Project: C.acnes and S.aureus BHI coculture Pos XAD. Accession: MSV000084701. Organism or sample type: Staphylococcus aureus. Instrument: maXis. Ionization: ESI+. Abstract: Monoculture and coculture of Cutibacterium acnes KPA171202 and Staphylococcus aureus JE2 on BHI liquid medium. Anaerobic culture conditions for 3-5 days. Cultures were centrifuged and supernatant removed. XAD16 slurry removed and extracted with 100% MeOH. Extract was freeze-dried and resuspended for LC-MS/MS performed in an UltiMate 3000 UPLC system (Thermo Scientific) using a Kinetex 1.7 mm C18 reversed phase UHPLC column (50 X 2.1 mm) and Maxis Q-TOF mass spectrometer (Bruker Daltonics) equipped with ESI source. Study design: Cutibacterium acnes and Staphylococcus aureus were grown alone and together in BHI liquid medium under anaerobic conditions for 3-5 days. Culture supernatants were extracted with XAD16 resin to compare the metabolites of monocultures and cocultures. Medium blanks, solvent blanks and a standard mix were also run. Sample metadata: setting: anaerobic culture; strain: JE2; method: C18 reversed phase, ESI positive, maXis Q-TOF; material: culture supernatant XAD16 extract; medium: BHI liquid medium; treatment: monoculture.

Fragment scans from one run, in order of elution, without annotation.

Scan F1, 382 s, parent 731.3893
169.1351 <2668> 229.1547 <2861> 230.1121 <1510> 244.1287 <1515> 245.1128 <10000> 342.1834 <1724> 437.2034 <4548> 455.2668 <2463>
536.2709 <4866> 583.3234 <4595>

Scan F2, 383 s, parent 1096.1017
227.1023 <1204> 245.1110 <1534> 344.1801 <10000> 345.1822 <1960> 472.2438 <1277> 506.2210 <1245> 638.3453 <1214> 848.4493 <1288>
927.4904 <1293> 948.4874 <1997>

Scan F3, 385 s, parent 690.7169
212.1043 <981> 229.1545 <4329> 245.1144 <10000> 246.1148 <1250> 342.1834 <1244> 406.1910 <1542> 455.2629 <1207> 583.3201 <2485>
584.3342 <1138> 638.3437 <1222>

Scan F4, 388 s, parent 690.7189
215.1443 <1197> 229.1548 <3999> 230.1605 <1295> 245.1138 <10000> 246.1177 <1906> 342.1771 <1996> 455.2700 <1324> 583.3248 <2988>
584.3262 <1379> 638.3442 <1354>

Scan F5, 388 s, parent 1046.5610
204.0899 <1539> 245.1126 <10000> 246.1173 <1580> 274.0923 <4084> 292.1015 <2421> 344.1794 <1973> 583.3244 <1964> 827.4381 <2389>
828.4359 <1141> 849.4148 <1230>

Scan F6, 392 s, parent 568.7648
186.1245 <10000> 201.1242 <3704> 214.1196 <2000> 230.1121 <2085> 231.0979 <2312> 284.1243 <8223> 285.1246 <1741> 312.1572 <3269>
397.2107 <3459> 496.2821 <2058>

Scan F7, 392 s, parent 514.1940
110.0766 <880> 130.0666 <991> 167.0824 <10000> 168.0836 <1138> 195.0786 <4722> 196.0815 <1026> 225.0894 <844> 227.1178 <2871>
245.1216 <1026> 255.1119 <1669>

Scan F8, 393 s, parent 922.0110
136.0750 <643> 148.0643 <676> 229.1526 <1320> 230.1148 <751> 242.1512 <676> 245.1173 <844> 337.2198 <699> 428.2092 <858>
648.3058 <657> 922.0132 <10000>

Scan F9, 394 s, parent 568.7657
169.0976 <1923> 186.1247 <10000> 201.1239 <4565> 214.1177 <2087> 230.1141 <1819> 284.1246 <8726> 285.1302 <2197> 312.1549 <2952>
369.2130 <2378> 397.2079 <4429>

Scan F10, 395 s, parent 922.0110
183.1472 <1360> 211.1078 <726> 211.1319 <711> 229.1483 <1082> 230.1154 <2000> 244.1201 <897> 245.0998 <726> 274.0944 <938>
344.1815 <984> 922.0074 <10000>

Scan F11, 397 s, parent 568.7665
155.0833 <1287> 169.0983 <2003> 186.1245 <10000> 201.1237 <4126> 214.1199 <1980> 284.1243 <6021> 312.1538 <2625> 369.2119 <1505>
397.2083 <3245> 496.2761 <1669>

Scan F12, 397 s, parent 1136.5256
397.2071 <4268> 496.2779 <2681> 610.3230 <3643> 709.3861 <2898> 825.4353 <6001> 826.4392 <2957> 923.4146 <7886> 924.4200 <4026>
1038.5446 <2498> 1136.5271 <10000>
